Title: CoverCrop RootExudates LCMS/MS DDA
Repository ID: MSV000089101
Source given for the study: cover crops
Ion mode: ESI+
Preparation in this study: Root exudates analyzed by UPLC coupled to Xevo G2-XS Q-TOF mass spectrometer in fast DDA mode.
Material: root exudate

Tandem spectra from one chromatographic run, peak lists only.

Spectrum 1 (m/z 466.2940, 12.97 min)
strong (>30%): 425.215
medium (5-30%): 85.102 122.103 131.042 133.089 170.962 240.227 250.179 253.174 268.288 366.193 384.254 424.213 425.195 425.252 425.284 425.325 425.357 426.217 426.306 434.189 448.436

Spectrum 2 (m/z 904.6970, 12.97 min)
strong (>30%): 904.696
medium (5-30%): 133.086 887.658 887.687
weak (<5%): 89.059 111.120 139.148 221.133 265.175 298.339 309.201 341.351 386.365 441.260 442.286 597.380 626.489 632.714 635.390 887.726 888.661 888.699

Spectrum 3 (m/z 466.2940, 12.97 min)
strong (>30%): 424.232 425.210 425.233 425.244 426.326
medium (5-30%): 80.056 107.001 119.083 149.129 156.960 195.123 223.175 230.151 281.151 305.193 337.229 354.877 369.717 411.265 426.269 427.300 444.987

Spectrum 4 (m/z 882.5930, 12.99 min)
strong (>30%): 882.591
weak (<5%): 423.217 480.273 482.194 547.356 581.204 606.409 663.886 670.746 721.251 804.620 820.781 830.027 866.704 880.459

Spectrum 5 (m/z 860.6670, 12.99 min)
strong (>30%): 860.668
medium (5-30%): 133.086 177.115 591.349 591.380 794.600 843.640 844.654
weak (<5%): 73.023 117.098 135.107 202.100 219.131 221.141 265.163 297.312 341.337 385.370 592.359 632.470 760.439 810.076

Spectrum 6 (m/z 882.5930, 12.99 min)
strong (>30%): 882.588
weak (<5%): 139.050 154.111 175.133 343.250 461.168 558.958 577.276 625.741 649.924 705.913 708.136 732.427 789.436 815.511 864.618 865.510 880.250

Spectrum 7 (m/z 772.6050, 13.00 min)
strong (>30%): 133.084 177.113 221.139 755.588 756.593
medium (5-30%): 85.100 89.060 117.092 127.151 133.090 145.097 161.122 173.122 253.294 297.304 297.320 385.360 385.373 429.391 459.288 744.513 755.625

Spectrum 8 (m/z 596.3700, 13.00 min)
strong (>30%): 97.063 103.064 152.106 214.991 315.237 315.269 345.312 370.205 370.225 385.340 438.233 479.330 500.450 537.420 551.510 552.514 555.357 561.429 563.312 571.688 579.487 585.669

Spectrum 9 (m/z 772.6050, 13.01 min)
strong (>30%): 89.059 133.086 177.114 221.141 341.341 341.356 385.365 755.590 756.585
medium (5-30%): 117.091 127.148 133.095 141.164 175.137 265.163 297.316 386.376 415.271 485.290 503.300 541.411 743.484

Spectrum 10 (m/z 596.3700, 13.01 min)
strong (>30%): 71.089 152.108 155.143 196.130 252.203 272.067 287.182 321.269 327.133 389.201 457.470 517.267 532.532 555.340 563.385 574.860 577.440 578.470 587.266 593.153
medium (5-30%): 99.118 344.023

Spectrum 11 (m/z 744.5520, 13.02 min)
strong (>30%): 550.521 568.532 569.534
medium (5-30%): 551.520
weak (<5%): 244.229

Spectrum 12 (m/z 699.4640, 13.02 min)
strong (>30%): 117.093 133.084 213.227 399.100 542.722 624.902

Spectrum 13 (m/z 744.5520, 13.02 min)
strong (>30%): 550.520 551.524 568.531 569.533
medium (5-30%): 726.552
weak (<5%): 569.558

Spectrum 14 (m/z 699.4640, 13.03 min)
strong (>30%): 209.121 247.141 265.179 287.297

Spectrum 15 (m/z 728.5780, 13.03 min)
strong (>30%): 133.085 133.092 177.116 711.564 712.562
medium (5-30%): 71.090 97.105 157.128 178.121 221.138 265.168 341.347 353.223 385.372 385.389 415.264 459.269 459.290 460.296 535.473 597.841 699.984

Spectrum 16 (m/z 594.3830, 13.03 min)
strong (>30%): 59.049 158.109 159.117 167.120 176.141 233.173 245.132 253.108 293.156 301.196 309.128 309.334 313.206 362.236 457.349 457.361 475.283 480.310 517.403 553.288 562.356 583.408

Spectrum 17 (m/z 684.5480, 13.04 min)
strong (>30%): 89.060 133.086 177.112
medium (5-30%): 85.103 117.092 133.095 169.205 175.104 221.138 265.167 341.343 385.374 386.386 415.240 415.260 537.214 557.469 624.533 624.602 667.523 667.552 668.534

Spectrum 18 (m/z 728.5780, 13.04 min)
strong (>30%): 89.059 133.087 177.111 341.344 711.557
medium (5-30%): 81.072 89.065 161.121 169.196 183.211 219.168 221.147 265.165 297.322 385.366 386.372 644.127 699.463 711.589 712.556 712.585 713.454

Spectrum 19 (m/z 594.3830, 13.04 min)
strong (>30%): 145.099 177.105 200.139 229.214 241.215 282.051 310.239 311.268 312.274 331.688 340.335 389.255 396.748 438.270 445.779 449.372 476.279 493.148 506.341 510.301 534.331 555.365

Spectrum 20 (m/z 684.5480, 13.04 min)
strong (>30%): 133.087 177.112 667.530
medium (5-30%): 71.088 83.086 89.058 89.064 97.099 111.117 125.130 125.139 134.092 221.130 221.140 253.287 265.162 341.342 385.367 386.390 415.258 622.890 668.551

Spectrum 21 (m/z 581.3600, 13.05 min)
strong (>30%): 100.117 140.114 149.026 157.106 161.067 186.126 224.163 229.192 290.989 400.216 457.355 513.335 518.225 535.300 540.252 546.387 546.542 551.155 553.317 554.316 571.178

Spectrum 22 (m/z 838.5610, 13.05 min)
strong (>30%): 838.564
weak (<5%): 89.065 128.079 204.147 206.141 233.172 271.151 293.901 368.076 561.348 573.785 718.792 775.519 794.547 804.035 804.205 809.514

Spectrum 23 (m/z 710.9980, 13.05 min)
strong (>30%): 186.121 215.159 374.228 448.295 684.507
medium (5-30%): 131.075 175.136 177.112 181.201 221.165 233.174 294.226 341.344 423.230 447.317 499.294 507.166 545.370 601.572 638.353 646.888 700.428

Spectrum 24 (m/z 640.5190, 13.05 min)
strong (>30%): 89.061 133.086 177.112 371.242
medium (5-30%): 87.052 89.054 97.098 195.123 197.232 221.139 265.168 283.167 297.315 341.342 371.227 386.380 423.231 473.335 491.437 535.482 623.519 624.510

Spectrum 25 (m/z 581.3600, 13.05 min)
strong (>30%): 89.066 177.031 228.200 241.128 269.192 284.273 300.136 326.312 372.324 375.254 377.313 418.329 420.280 423.267 441.251 483.339 484.322 497.204 497.905 537.363 570.536
medium (5-30%): 181.104

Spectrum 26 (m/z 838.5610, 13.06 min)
strong (>30%): 838.554
weak (<5%): 117.085 172.103 381.315 439.200 573.183 623.353 677.066 759.603 781.784 794.251 798.504 805.194 809.468

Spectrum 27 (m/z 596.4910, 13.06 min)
strong (>30%): 89.063 133.086 579.489
medium (5-30%): 85.102 89.057 117.091 138.092 145.098 155.188 169.204 177.110 177.126 179.130 221.136 238.181 311.265 327.197 327.212 342.347 403.375 535.441 557.005

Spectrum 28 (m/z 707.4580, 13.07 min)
strong (>30%): 117.100 175.132 407.310 452.256
medium (5-30%): 59.052 89.067 118.098 157.108 210.118 213.169 213.805 227.131 333.038 367.276 463.415 505.346 551.324 561.435 596.424 607.412 657.410 675.645

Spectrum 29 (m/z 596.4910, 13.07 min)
strong (>30%): 89.059 133.086 177.113 327.200 579.488
medium (5-30%): 71.086 87.050 111.117 113.134 131.073 134.087 155.182 172.186 175.104 221.136 238.185 283.185 328.224 341.340 443.310 458.358 593.255

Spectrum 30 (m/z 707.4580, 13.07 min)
strong (>30%): 707.468
weak (<5%): 87.096 117.085 117.091 117.103 144.933 175.134 175.144 233.170 234.182 251.183 291.219 349.271 422.232 441.294 519.523 545.360 590.029 607.382 607.401 667.393 671.608

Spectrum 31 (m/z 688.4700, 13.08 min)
strong (>30%): 115.080 117.095 175.137 186.119 186.128 208.137 448.293 621.410 648.316 688.463
medium (5-30%): 95.050 157.128 185.155 233.179 240.137 389.244 546.356 561.369 625.359 649.454 657.137 675.089

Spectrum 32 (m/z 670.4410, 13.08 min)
strong (>30%): 117.097 158.106 183.122 283.261 283.271 311.297 327.202 483.427 514.407 607.478 635.538
medium (5-30%): 115.113 177.105 177.121 221.130 283.179 284.264 292.908 329.194 372.257 373.235 459.288

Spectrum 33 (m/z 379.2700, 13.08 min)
strong (>30%): 98.986
medium (5-30%): 80.977
weak (<5%): 291.122

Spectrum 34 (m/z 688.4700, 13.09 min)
strong (>30%): 97.064 117.093 117.099 157.102 186.123 291.210 447.296 488.347 505.363 622.418 688.478
medium (5-30%): 133.111 233.187 235.161 289.295 331.232 389.429 448.309 511.296 553.436 683.415

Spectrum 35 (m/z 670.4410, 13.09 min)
strong (>30%): 101.065 177.114 177.131 216.170 245.076 261.215 283.262 284.285 311.304 341.309 423.276 431.412 435.228 443.323 503.348 568.391 573.507 577.191 594.282 609.941 628.452
medium (5-30%): 543.462

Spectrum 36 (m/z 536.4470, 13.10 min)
strong (>30%): 71.096 170.214 223.057 281.052 281.067 400.997 457.340 518.419
medium (5-30%): 83.091 133.083 133.090 135.113 223.067 257.271 273.229 365.285 457.357 491.300 491.313 492.529 503.241 507.419

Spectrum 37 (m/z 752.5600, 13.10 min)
strong (>30%): 152.108 252.196 496.325 564.463 752.552
medium (5-30%): 124.114 170.118 227.130 227.142 326.225 326.240 483.366 483.382 484.366 496.350 497.331 514.341 565.451 565.479 582.478 734.555 735.550

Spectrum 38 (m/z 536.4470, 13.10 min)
strong (>30%): 89.063 133.086 282.277 457.352 457.376
medium (5-30%): 99.116 117.091 119.116 151.120 239.154 280.261 281.058 281.072 283.173 311.911 335.207 355.074 365.200 438.349 449.293 483.162 495.262

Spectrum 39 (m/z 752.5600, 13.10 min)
strong (>30%): 152.110 252.195 496.323 496.345 564.455
medium (5-30%): 170.115 227.127 227.145 253.201 270.200 270.213 326.230 464.383 483.376 484.377 497.333 514.334 564.473 565.463 634.478 734.558 735.578

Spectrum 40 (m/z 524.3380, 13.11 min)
strong (>30%): 70.066 110.106 123.122 171.144 193.157 217.093 222.998 239.163 247.165 252.228 256.262 286.222 341.091 347.020 405.117 408.692 441.271 447.273 448.903 449.295 483.321 483.351

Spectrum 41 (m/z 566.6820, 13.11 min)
strong (>30%): 205.012 209.093 245.080 356.689 421.026 423.270 424.276 441.911 502.488 525.350 525.669 532.512
medium (5-30%): 117.103 163.072 195.186 238.185 337.805 384.980 468.339 512.488 538.871 549.528

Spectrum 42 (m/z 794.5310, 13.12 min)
strong (>30%): 794.539
weak (<5%): 143.087 177.115 409.314 415.105 605.428 611.908 660.787

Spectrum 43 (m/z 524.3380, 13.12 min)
strong (>30%): 123.118 133.086 167.121 175.026 300.197 301.144 311.003 319.189 339.201 379.416 396.652 423.164 439.244 469.067 483.343 483.380 506.385 508.802

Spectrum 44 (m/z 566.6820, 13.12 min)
strong (>30%): 81.068 99.078 132.080 133.086 147.119 197.153 256.224 274.124 279.285 283.284 284.259 311.309 329.199 341.217 365.967 375.230 443.248 443.802 451.734 489.262 511.295 550.439

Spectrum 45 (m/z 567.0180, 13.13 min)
strong (>30%): 100.111 149.019 152.112 170.106 178.092 215.051 232.059 249.261 282.285 316.266 331.050 351.094 411.363 415.260 423.300 424.221 424.237 436.520 477.195 485.187 527.374 531.437

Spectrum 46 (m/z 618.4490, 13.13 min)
strong (>30%): 157.134 168.106 175.120 181.958 193.047 237.109 278.178 331.222 380.137 415.344 424.771 446.294 447.222 460.314 479.247 515.482 518.476 534.705 537.997 559.286 573.279 602.444

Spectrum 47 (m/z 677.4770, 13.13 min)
strong (>30%): 175.138 677.482
medium (5-30%): 87.045 108.082 108.088 115.078 117.097 117.104 133.087 195.152 277.180 459.290 473.678 474.285 477.566 479.424 492.802 534.349 545.250 615.349 636.450 669.890

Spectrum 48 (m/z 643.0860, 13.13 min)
strong (>30%): 133.093 151.087 177.116 321.688 361.240 364.175 374.233 375.722 387.209 389.132 407.010 440.274 476.281 526.808 559.282 559.300 643.088
medium (5-30%): 117.093 291.223 565.087 565.375 589.481

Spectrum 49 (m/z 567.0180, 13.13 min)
strong (>30%): 89.064 137.129 156.148 159.072 164.156 283.275 334.325 348.736 348.996 354.080 400.197 440.245 442.807 443.801 453.331 468.218 475.073 514.516 524.863 531.407 531.423 532.405

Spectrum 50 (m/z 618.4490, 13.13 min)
strong (>30%): 251.174 265.095 278.180 347.108 394.242 413.260 439.244 458.678 499.011 499.810 503.320 511.334 512.469 526.295 534.230 547.340 552.698 559.295 561.281 574.376 578.357 591.376

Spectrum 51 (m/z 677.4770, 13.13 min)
strong (>30%): 59.049 108.085 115.077 117.094 157.126 175.131 175.141 649.760
medium (5-30%): 146.112 233.170 294.202 407.311 425.303 426.308 559.290 596.341 599.608 637.347 659.416

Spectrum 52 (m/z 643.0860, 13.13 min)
strong (>30%): 115.085 123.089 215.152 349.193 359.250 524.319 546.365 559.290
medium (5-30%): 211.172 226.185 277.209 330.703 353.219 399.371 400.271 423.225 440.276 521.332 522.341 573.149 577.356 608.365

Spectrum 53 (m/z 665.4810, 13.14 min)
strong (>30%): 130.093 262.099 280.266 292.169 301.210 353.242 361.705 389.351 410.270 419.255 426.317 505.305 513.493 610.382 621.168 622.170 629.574 642.921
medium (5-30%): 423.263 594.473 620.454 657.284

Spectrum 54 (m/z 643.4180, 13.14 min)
strong (>30%): 107.085 117.082 133.086 139.121 151.089 187.122 209.126 215.056 215.145 255.212 271.148 273.189 336.223 390.783 391.242 440.766 468.791 482.145 519.345 559.290 572.435 601.415

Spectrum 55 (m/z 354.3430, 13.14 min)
strong (>30%): 266.118 284.293 284.304
medium (5-30%): 88.082 93.038 102.091 112.113 133.104 138.131 214.218 254.073 254.880 255.109 258.220 269.133 285.300 293.228 296.876 312.331 315.123 321.259 347.726

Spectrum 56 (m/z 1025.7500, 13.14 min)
strong (>30%): 1025.735
weak (<5%): 243.148 397.770 409.169 510.254 517.311 621.274 634.541 658.809 683.171 709.272 727.495 757.478 789.529 857.653 958.570 1018.727 1022.717

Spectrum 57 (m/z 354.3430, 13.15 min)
strong (>30%): 284.295
medium (5-30%): 103.075 107.088 122.056 123.087 137.067 152.152 157.088 158.162 173.026 175.149 200.972 203.082 232.001 236.156 256.257 267.293 284.269 285.300 285.312 337.307 354.340

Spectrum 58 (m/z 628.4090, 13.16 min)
strong (>30%): 133.088 195.113 197.166 227.203 233.193 375.251 389.740 411.896 475.247 506.216 533.350 557.402 591.865 628.411
medium (5-30%): 151.149 218.179 256.276 417.358 427.144 486.353 555.452

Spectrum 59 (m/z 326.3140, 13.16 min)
strong (>30%): 152.066 284.338
medium (5-30%): 74.058 74.064 102.094 112.113 122.104 127.974 140.018 153.074 157.061 171.104 178.117 186.090 200.106 227.109 238.218 244.165 250.980 267.059 269.201 271.086

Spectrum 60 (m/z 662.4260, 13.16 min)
strong (>30%): 662.435
weak (<5%): 115.083 121.100 153.095 232.138 251.180 317.209 331.207 408.199 423.377 431.347 434.302 440.224 537.406 551.313 551.332 553.873 559.469 580.949 599.799 599.888 607.391

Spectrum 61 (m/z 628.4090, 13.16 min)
strong (>30%): 285.048 381.236 433.279 576.396 584.394 628.402
medium (5-30%): 115.082 150.098 157.102 163.149 186.125 300.255 405.269 411.317 415.255 507.295 512.312 527.346 540.422 547.968 561.372 605.717

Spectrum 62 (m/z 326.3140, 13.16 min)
strong (>30%): 284.329
medium (5-30%): 74.060 75.064 85.103 93.068 95.016 110.063 112.112 113.045 116.116 148.085 173.039 187.019 198.227 210.108 225.081 241.161 268.986 281.057 284.298 285.105 286.106

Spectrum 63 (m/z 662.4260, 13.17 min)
strong (>30%): 662.432
medium (5-30%): 462.821 495.280
weak (<5%): 180.109 315.284 346.852 373.184 404.243 404.673 423.190 459.324 468.795 514.095 524.330 538.451 557.340 591.034 607.413 619.442 640.103 644.519 650.883
